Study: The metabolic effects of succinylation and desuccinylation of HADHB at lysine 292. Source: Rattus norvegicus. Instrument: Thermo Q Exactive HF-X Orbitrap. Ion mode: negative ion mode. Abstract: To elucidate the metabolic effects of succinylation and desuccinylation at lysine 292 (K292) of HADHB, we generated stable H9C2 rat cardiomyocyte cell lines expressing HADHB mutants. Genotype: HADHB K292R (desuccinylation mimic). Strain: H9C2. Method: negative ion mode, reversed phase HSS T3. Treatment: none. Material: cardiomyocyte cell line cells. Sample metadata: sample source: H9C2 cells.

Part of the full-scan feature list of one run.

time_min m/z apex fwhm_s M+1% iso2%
0.08 87.0078 1.3e7 4 - -
0.15 87.0078 1.3e7 4 - -
0.20 87.0078 1.3e7 10 - -
0.31 89.0234 4.3e7 4 - -
0.36 87.0078 1.2e7 3 - -
0.48 89.0234 4.7e7 15 - -
0.48 87.0078 1.4e7 16 - -
0.65 141.0155 9.5e8 4 5 1
0.65 305.0222 3.0e8 4 10 1
0.65 387.0268 2.5e8 4 12 3
0.65 223.0186 2.2e8 4 8 1
0.65 469.0263 1.9e8 4 13 3
0.65 551.0343 1.4e8 4 17 4
0.65 633.0356 1.0e8 4 19 4
0.65 715.0352 7.7e7 4 20 7
0.65 797.0429 4.6e7 4 24 -
0.65 879.0385 2.6e7 3 21 -
0.65 567.0032 1.0e7 3 - -
0.65 961.0547 1.0e7 3 - -
0.65 649.0103 9.5e6 4 - -
0.65 484.9998 9.1e6 4 - -
0.65 320.9958 7.6e6 4 - -
0.68 96.9589 4.6e8 3 - -
0.68 402.9938 1.2e8 3 - -
0.68 178.9622 4.3e7 2 - -
0.68 565.0488 3.5e7 4 - -
0.68 364.9608 3.0e7 3 - -
0.69 96.9686 2.5e9 3 - -
0.69 78.9580 4.9e8 3 - -
0.69 178.9723 2.4e8 3 - -
0.69 216.9277 2.0e8 2 - -
0.69 260.9764 6.3e7 4 - -
0.69 282.9582 5.1e7 4 - -
0.69 112.9363 4.0e7 2 - -
0.69 156.9899 1.6e7 4 - -
0.70 118.9683 4.1e7 3 - -
0.70 274.8877 3.1e7 2 - -
0.70 132.0294 2.8e7 3 - -
0.71 154.9273 1.4e8 3 - -
0.71 156.9245 5.0e7 3 - -
0.71 270.8448 3.8e7 8 - -
0.71 212.8855 3.7e7 2 - -
0.71 272.8417 3.3e7 14 - -
0.71 234.8675 3.0e7 4 - -
0.71 352.7802 2.4e7 2 - -
0.71 214.8834 2.2e7 14 - -
0.71 292.8278 2.0e7 2 - -
0.71 294.8228 1.7e7 2 - -
0.71 350.7831 1.6e7 3 - -
0.71 410.7393 1.5e7 3 - -
0.71 470.6973 1.3e7 3 - -
0.71 274.8386 1.1e7 8 - -
0.71 354.7771 1.1e7 2 - -
0.73 544.6238 8.4e6 13 - -
0.74 94.9241 7.1e8 4 - -
0.75 284.7752 2.8e7 6 - -
0.75 286.7720 2.0e7 6 - -
0.75 342.7330 1.5e7 6 - -
0.75 344.7304 1.2e7 5 - -
0.75 578.5605 1.1e7 5 - -
0.75 794.4197 1.0e7 5 - -
0.75 288.7685 8.1e6 5 - -
0.75 340.7355 7.4e6 6 - -
0.75 168.8569 7.2e6 7 - -
0.76 92.9268 1.2e9 12 - -
0.76 268.8013 1.8e8 7 - -
0.76 152.8827 1.5e8 13 - -
0.76 150.8854 1.4e8 13 - -
0.76 96.9209 1.2e8 15 - -
0.76 270.7971 1.2e8 7 - -
0.76 266.8042 1.2e8 7 - -
0.76 210.8412 1.1e8 7 - -
0.76 208.8441 7.6e7 7 - -
0.76 326.7585 7.1e7 7 - -
0.76 328.7555 5.4e7 7 - -
0.76 212.8388 5.2e7 7 - -
0.76 154.8797 5.0e7 13 - -
0.76 272.7947 3.6e7 7 - -
0.76 324.7608 3.5e7 6 - -
0.76 560.5925 3.0e7 6 10 80
0.76 108.9009 2.5e7 14 - -
0.76 295.0485 2.3e7 4 11 41
0.76 330.7540 2.3e7 6 - -
0.76 446.6707 1.8e7 7 - -
0.76 500.6362 1.7e7 7 23 -
0.76 558.5953 1.7e7 7 11 -
0.76 282.7766 1.7e7 7 - -
0.76 576.5639 1.4e7 4 - -
0.76 388.7127 1.4e7 7 - -
0.76 564.5821 1.3e7 7 - -
0.76 226.8152 1.1e7 7 - -
0.76 224.8189 1.0e7 6 - -
0.76 460.6461 9.5e6 7 - -
0.76 402.6901 9.5e6 5 - -
0.76 518.6048 8.4e6 7 - -
0.76 792.4247 8.2e6 4 - -
0.76 458.6524 7.5e6 7 - -
0.78 384.7161 2.8e7 7 - -
0.78 502.6326 2.7e7 7 18 64
0.78 444.6742 2.4e7 13 - -
